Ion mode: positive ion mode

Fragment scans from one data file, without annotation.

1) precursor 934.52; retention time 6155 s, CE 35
459.59 77
551.67 158
560.03 77
587.98 112
602.50 147
658.07 155
705.83 153
707.33 76
723.50 91
755.10 129
758.49 77
772.68 85
806.13 205
812.44 73
814.84 72
818.27 103
823.35 73
842.01 69
856.01 121
863.31 94
871.73 299
872.45 109
889.52 91
915.45 316
916.64 999
917.87 180
920.21 445
921.08 209

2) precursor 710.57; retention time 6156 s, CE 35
415.38 276
430.56 129
485.41 160
496.31 446
503.50 181
525.37 132
543.30 219
546.83 269
548.78 254
567.47 234
595.54 333
596.32 232
597.32 127
630.67 266
631.59 346
636.11 161
637.42 227
653.51 165
666.69 343
686.29 202
691.28 271
692.50 948
693.40 999
694.53 660
695.92 347
696.81 215
700.76 316
701.62 393

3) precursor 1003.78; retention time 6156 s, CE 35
552.58 189
612.56 107
626.76 255
655.47 201
679.63 125
700.05 275
721.85 455
777.19 307
784.14 138
786.20 114
825.85 258
833.93 128
872.52 126
878.62 369
879.62 193
911.68 326
917.81 111
918.95 754
922.05 511
931.55 111
934.56 550
941.27 107
983.48 999
985.42 934
986.72 287
987.48 148
990.23 432
991.18 287

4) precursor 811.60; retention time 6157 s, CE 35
793.26 94
794.05 343
795.88 347
796.51 999
798.19 54

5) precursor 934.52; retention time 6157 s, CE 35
534.02 98
547.65 130
637.01 106
688.22 97
694.88 110
705.45 154
711.33 95
742.71 117
759.82 130
786.24 108
800.32 109
812.85 122
813.89 118
823.65 216
825.40 183
850.79 142
858.07 128
860.95 175
889.49 145
890.44 103
911.05 97
914.21 150
915.76 800
916.70 999
917.60 318
918.38 291
919.51 174
921.92 105

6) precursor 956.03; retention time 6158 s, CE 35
841.44 60
938.03 999
939.44 176
940.35 54
941.16 54

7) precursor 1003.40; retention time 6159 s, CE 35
456.85 438
460.26 259
484.09 194
573.62 267
601.38 384
621.71 197
624.34 241
644.52 168
697.63 344
759.18 168
765.80 333
818.40 129
828.59 217
874.24 224
875.47 235
889.64 138
911.70 190
920.58 227
921.65 150
924.39 332
938.48 147
939.21 432
944.57 257
958.90 602
984.13 999
985.08 521
985.74 816
988.12 742

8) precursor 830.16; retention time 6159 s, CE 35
431.74 134
575.44 110
604.27 121
611.54 209
631.19 141
644.99 181
646.80 98
665.25 556
678.29 262
702.82 169
714.31 114
715.52 223
720.72 239
741.42 258
746.66 281
747.61 89
761.96 175
766.47 102
786.41 297
798.84 108
811.79 999
812.59 505
813.60 162
814.48 393
815.10 198
817.54 285
818.92 148
821.40 160

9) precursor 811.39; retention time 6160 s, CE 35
793.65 266
796.07 999

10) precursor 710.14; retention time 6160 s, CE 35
285.01 123
456.51 93
513.35 151
543.24 92
546.62 174
561.38 106
567.56 98
577.53 97
579.33 123
587.36 131
595.72 134
597.45 99
617.11 209
621.86 127
627.26 102
638.71 164
639.57 87
644.42 104
648.01 191
650.59 214
665.92 303
666.83 157
691.13 343
692.19 999
693.35 969
696.61 230
698.37 242
701.51 129

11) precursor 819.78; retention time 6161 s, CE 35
542.26 60
601.70 201
618.74 169
631.33 83
644.80 79
650.22 123
657.33 108
659.10 81
659.97 125
665.20 230
665.87 80
671.24 147
687.58 100
694.85 58
697.33 76
707.71 112
714.61 62
735.43 106
741.05 64
747.90 256
748.87 96
801.81 130
802.73 59
804.15 999
805.35 253
806.50 163
808.56 419
809.40 90

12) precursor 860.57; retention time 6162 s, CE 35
266.70 160
502.25 143
522.16 144
652.27 131
674.62 299
682.96 215
689.36 190
698.50 145
705.61 422
730.64 150
733.73 258
736.24 441
738.56 124
743.69 501
745.61 242
746.71 329
747.53 528
773.44 149
784.19 133
790.06 179
800.60 183
841.98 209
842.70 999
843.59 639
844.79 273
846.63 224
847.27 239
851.19 585

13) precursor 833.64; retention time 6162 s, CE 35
302.97 255
475.51 144
491.29 345
524.49 251
573.63 137
577.53 139
619.25 154
620.55 194
630.50 142
668.72 284
690.58 167
705.25 231
706.24 204
718.66 183
720.21 371
745.03 148
748.52 184
760.95 185
774.65 361
790.76 149
813.62 273
815.32 999
816.38 639
817.89 412
818.65 661
820.60 154
821.41 626
824.50 236

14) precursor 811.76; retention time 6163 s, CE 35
794.19 414
795.90 203
796.62 999
797.86 50

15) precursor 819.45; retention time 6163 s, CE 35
580.06 143
616.27 188
618.56 377
644.67 272
649.53 190
650.67 232
653.53 216
656.71 189
659.01 567
665.15 514
665.77 148
670.97 678
694.70 249
696.74 284
704.12 246
735.60 208
742.53 145
748.00 999
756.45 177
758.77 236
800.58 148
801.37 229
803.65 953
805.08 838
805.70 607
806.98 309
808.44 308
809.13 572

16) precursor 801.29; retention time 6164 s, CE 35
445.68 67
541.66 71
603.01 65
617.93 88
623.15 93
627.74 71
640.83 76
662.64 83
670.79 109
686.85 140
687.59 147
688.44 183
710.50 142
719.10 109
723.67 63
725.14 106
729.75 72
741.55 118
743.00 95
756.50 217
780.99 99
781.62 249
783.59 999
784.65 419
785.87 501
786.51 223
787.41 138
790.14 137

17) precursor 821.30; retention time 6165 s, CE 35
234.00 321
321.64 424
548.91 391
563.11 321
595.37 294
611.33 447
615.16 357
625.31 782
650.80 993
665.14 328
705.63 630
708.39 619
712.79 359
738.98 638
747.71 540
753.23 581
758.49 898
760.55 353
777.13 542
783.89 311
796.60 635
800.80 489
802.41 355
804.05 503
805.86 470
809.61 999
811.47 674
816.86 423

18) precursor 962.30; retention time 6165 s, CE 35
608.61 231
639.61 328
695.08 297
731.73 250
734.06 571
764.80 209
785.92 245
789.14 275
798.42 401
823.91 201
835.43 199
841.54 247
842.83 496
853.75 227
870.32 225
875.62 273
876.36 237
889.69 814
890.42 343
897.01 999
898.12 792
904.12 294
943.57 345
944.26 231
944.88 420
947.35 982
948.55 542
950.99 421

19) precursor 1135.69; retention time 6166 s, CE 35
791.22 141
812.80 440
926.30 156
927.49 250
932.58 273
937.25 276
945.57 143
978.14 197
978.91 228
981.31 142
985.34 215
1018.02 185
1022.00 181
1044.45 170
1045.59 352
1054.11 307
1059.75 159
1060.82 164
1064.14 342
1065.09 182
1069.26 296
1070.18 215
1091.66 154
1117.17 422
1118.97 999
1120.20 503
1121.10 211
1123.36 195

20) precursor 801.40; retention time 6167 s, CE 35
783.56 369
784.64 47
786.02 999
788.05 63
790.11 60

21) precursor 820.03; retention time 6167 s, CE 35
542.53 247
601.77 352
633.58 117
656.78 213
658.35 155
659.45 377
665.45 324
671.19 143
671.98 100
687.61 168
694.23 115
697.27 116
707.62 145
730.63 130
735.94 252
741.32 241
747.80 289
748.40 278
756.56 171
775.47 145
801.77 268
803.06 317
803.93 102
805.30 511
806.17 152
806.94 182
808.86 999
809.98 102

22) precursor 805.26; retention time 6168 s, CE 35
325.22 42
634.30 45
657.66 58
691.14 136
692.75 51
722.17 122
723.29 65
733.08 45
742.78 135
762.06 100
785.05 91
786.54 164
787.41 199
788.29 162
789.69 999
790.54 391
792.24 159
794.12 120
796.23 91

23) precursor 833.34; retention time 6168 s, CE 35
488.89 91
491.14 204
579.19 90
605.76 113
619.01 258
623.72 119
627.34 117
630.35 125
639.73 168
667.67 127
682.39 134
690.05 125
714.62 166
717.72 380
719.42 139
722.90 132
747.46 106
748.27 172
748.92 87
758.67 134
761.47 94
762.25 192
788.50 293
814.60 293
815.60 999
816.61 139
818.33 454
824.00 91

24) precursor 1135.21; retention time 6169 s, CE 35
664.63 270
790.83 292
812.64 778
813.28 360
866.45 261
927.10 282
928.21 476
932.59 401
936.87 476
966.80 290
986.30 271
991.82 288
1015.74 299
1022.95 442
1024.14 561
1045.43 314
1060.08 680
1060.99 287
1062.96 260
1067.37 332
1068.09 517
1069.19 500
1069.84 598
1071.62 454
1117.51 999
1118.56 820
1119.44 923
1122.74 314

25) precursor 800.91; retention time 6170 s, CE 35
275.73 269
441.63 241
502.13 507
574.12 228
586.42 237
589.79 279
601.80 509
615.20 202
627.50 336
629.05 188
645.47 228
650.98 246
660.66 186
670.20 193
687.45 334
688.43 255
723.07 424
723.72 315
726.53 573
730.59 337
734.22 455
782.61 687
783.42 739
784.66 999
785.94 633
786.82 357
788.96 277
791.07 735

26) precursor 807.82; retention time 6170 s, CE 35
789.49 146
790.20 155
791.17 48
791.79 41
792.41 999
793.77 79
796.11 42

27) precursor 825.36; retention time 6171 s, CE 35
331.36 150
332.06 245
509.33 178
546.23 132
597.07 250
604.90 179
649.28 453
670.27 133
683.42 171
690.72 189
701.42 136
710.60 125
711.24 238
712.41 290
734.11 128
744.02 244
752.58 233
753.64 324
756.98 530
761.07 165
761.67 137
762.71 254
781.10 287
782.14 350
807.47 872
808.63 999
813.48 269
814.85 902

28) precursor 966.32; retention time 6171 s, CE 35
319.10 93
521.12 74
551.32 69
588.23 195
604.20 70
677.08 58
683.24 50
696.19 70
703.68 66
727.67 94
728.77 55
785.08 64
791.68 51
800.93 59
818.23 51
836.99 49
850.68 90
852.52 93
885.48 60
886.47 119
887.77 52
890.58 65
899.19 49
948.22 999
949.34 180
953.53 77
955.70 99
965.99 49

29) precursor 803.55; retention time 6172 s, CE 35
786.06 727
788.56 999
790.19 48

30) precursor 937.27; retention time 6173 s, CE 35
919.47 420
920.12 999

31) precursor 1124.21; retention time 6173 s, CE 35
551.31 300
747.75 243
758.61 184
812.86 526
865.37 370
878.61 325
910.45 173
927.34 177
932.67 195
943.03 330
966.62 231
972.19 490
978.02 999
979.81 292
980.52 255
984.85 201
991.62 182
1037.16 192
1037.80 246
1045.92 215
1053.06 202
1054.15 167
1061.05 259
1108.01 266
1109.87 169
1110.72 401
1111.60 184
1120.50 183

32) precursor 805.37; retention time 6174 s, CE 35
475.11 98
504.62 126
542.73 100
589.34 108
590.59 160
593.19 116
611.75 94
631.92 227
639.80 164
662.47 141
673.32 128
692.33 148
722.28 112
727.85 263
731.47 99
735.34 215
741.63 184
745.25 173
762.12 105
785.44 256
787.45 977
788.29 503
789.75 534
790.57 819
791.84 999
793.04 506
794.26 308
795.70 120

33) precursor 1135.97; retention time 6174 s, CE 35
664.65 215
758.57 229
812.97 999
927.51 477
931.40 490
932.62 302
943.00 633
956.45 255
961.57 247
984.40 259
991.57 333
1024.42 266
1045.64 619
1047.79 324
1053.52 246
1054.98 287
1060.59 249
1064.25 419
1065.41 287
1068.63 342
1069.82 315
1071.67 501
1072.68 389
1073.69 450
1117.55 370
1118.49 477
1119.61 991
1120.72 231

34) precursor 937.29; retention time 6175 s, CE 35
919.64 999

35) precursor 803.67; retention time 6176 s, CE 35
783.62 41
786.09 659
788.54 999
789.69 65
790.51 41

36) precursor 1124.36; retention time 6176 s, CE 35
664.51 170
779.57 245
812.63 219
865.07 334
865.67 291
866.51 184
878.73 274
924.38 233
927.64 175
937.03 211
945.16 248
966.54 179
972.38 531
977.78 571
978.76 552
979.84 999
980.86 260
991.96 241
997.99 206
1037.24 557
1038.44 305
1045.25 169
1054.18 177
1061.43 546
1104.55 339
1105.97 175
1107.99 249
1112.00 266

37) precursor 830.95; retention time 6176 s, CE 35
348.36 233
603.31 219
607.17 356
609.18 185
639.61 275
645.62 309
671.49 313
680.49 210
690.37 451
701.86 205
717.46 313
721.22 233
742.92 415
747.77 622
754.27 644
755.54 410
759.68 329
762.95 183
764.27 242
811.45 598
812.33 603
813.41 951
814.56 599
815.89 332
816.88 719
817.97 430
820.17 999
822.56 235

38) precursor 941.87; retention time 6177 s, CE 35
897.85 48
924.04 999
926.73 50
930.10 53
931.40 52

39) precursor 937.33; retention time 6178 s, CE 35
919.69 999

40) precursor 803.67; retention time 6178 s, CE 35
783.54 60
786.20 659
788.66 999

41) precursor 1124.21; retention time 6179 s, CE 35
664.52 220
758.70 180
812.69 602
865.16 297
866.09 206
878.72 212
899.85 166
922.52 176
927.50 485
932.62 242
937.06 182
942.74 300
966.57 178
972.31 377
978.12 999
980.35 497
1041.21 155
1042.92 195
1045.72 294
1047.88 207
1053.73 286
1058.86 302
1061.16 289
1104.76 248
1106.79 331
1108.39 231
1109.74 154
1111.30 216

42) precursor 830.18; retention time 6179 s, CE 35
348.37 279
448.00 210
458.52 252
462.28 230
492.66 307
514.41 241
516.49 207
518.16 224
536.51 207
560.21 238
573.33 322
602.15 241
627.52 226
702.54 315
714.74 224
716.97 234
719.11 249
722.03 205
759.07 569
759.80 230
768.58 564
811.77 643
812.43 999
813.33 413
814.32 659
815.26 238
817.03 515
817.97 626

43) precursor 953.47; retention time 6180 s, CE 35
545.02 55
649.22 51
696.45 50
747.97 41
789.45 51
795.33 57
813.99 47
890.48 47
935.52 999
937.07 112
938.30 76
939.45 241
942.68 84

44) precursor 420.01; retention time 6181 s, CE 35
262.32 161
265.17 121
271.14 202
277.27 188
286.16 185
303.17 163
304.91 198
305.70 188
333.36 204
346.58 132
347.87 179
349.92 143
354.25 176
360.37 173
361.10 260
362.78 174
364.50 149
380.47 150
381.28 299
391.52 232
392.33 196
394.73 185
401.15 430
402.31 999
403.16 222
404.92 176
410.92 202
420.16 142

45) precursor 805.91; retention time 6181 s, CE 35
326.32 48
482.02 41
524.66 48
648.97 55
659.23 44
661.29 77
686.70 44
696.46 62
714.25 44
734.77 103
742.80 61
785.92 70
786.54 66
788.30 589
789.38 78
790.60 999
791.88 403
793.83 127
794.56 86

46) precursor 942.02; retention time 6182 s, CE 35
924.23 999
925.21 118
927.31 55

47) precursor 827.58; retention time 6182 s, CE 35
584.46 60
644.11 113
651.47 66
652.49 56
659.50 171
669.89 68
684.23 133
685.62 59
711.20 93
712.54 110
713.76 82
714.69 109
715.35 90
748.27 155
756.62 66
758.58 197
761.19 73
763.43 138
782.78 154
784.00 174
798.60 118
808.51 222
809.84 426
810.77 247
811.98 999
812.83 196
815.00 105
818.74 75

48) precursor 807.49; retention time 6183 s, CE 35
789.79 296
790.56 41
791.74 405
792.48 999
793.58 66

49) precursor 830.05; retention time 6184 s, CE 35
461.39 140
562.41 145
568.26 165
585.76 165
590.37 143
601.71 163
613.93 242
626.04 232
655.43 163
678.69 221
682.58 415
709.33 196
718.27 202
720.58 252
721.69 241
740.33 244
761.71 153
766.44 245
768.02 526
785.38 333
786.32 214
810.06 165
811.63 999
812.42 747
813.52 485
814.13 679
816.78 386
818.38 172

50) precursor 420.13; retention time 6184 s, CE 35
119.05 283
176.03 177
214.01 172
241.98 175
256.22 171
262.30 148
267.64 189
276.65 177
292.10 149
303.45 327
307.08 176
329.85 325
347.77 307
356.63 184
361.25 395
362.69 542
365.08 225
369.64 284
375.47 226
376.26 251
394.05 167
401.31 798
402.34 999
403.34 547
405.05 208
409.84 236
411.43 523
415.60 283

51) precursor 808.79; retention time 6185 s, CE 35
473.55 41
482.41 46
538.35 52
542.47 57
626.84 41
636.63 63
655.15 70
679.77 128
682.78 42
695.57 105
729.87 71
731.35 72
735.14 80
737.55 69
739.72 49
743.23 94
747.96 80
788.15 95
789.21 46
790.69 378
791.62 201
792.84 410
793.84 999
796.17 105
796.83 99
798.28 46
806.61 54
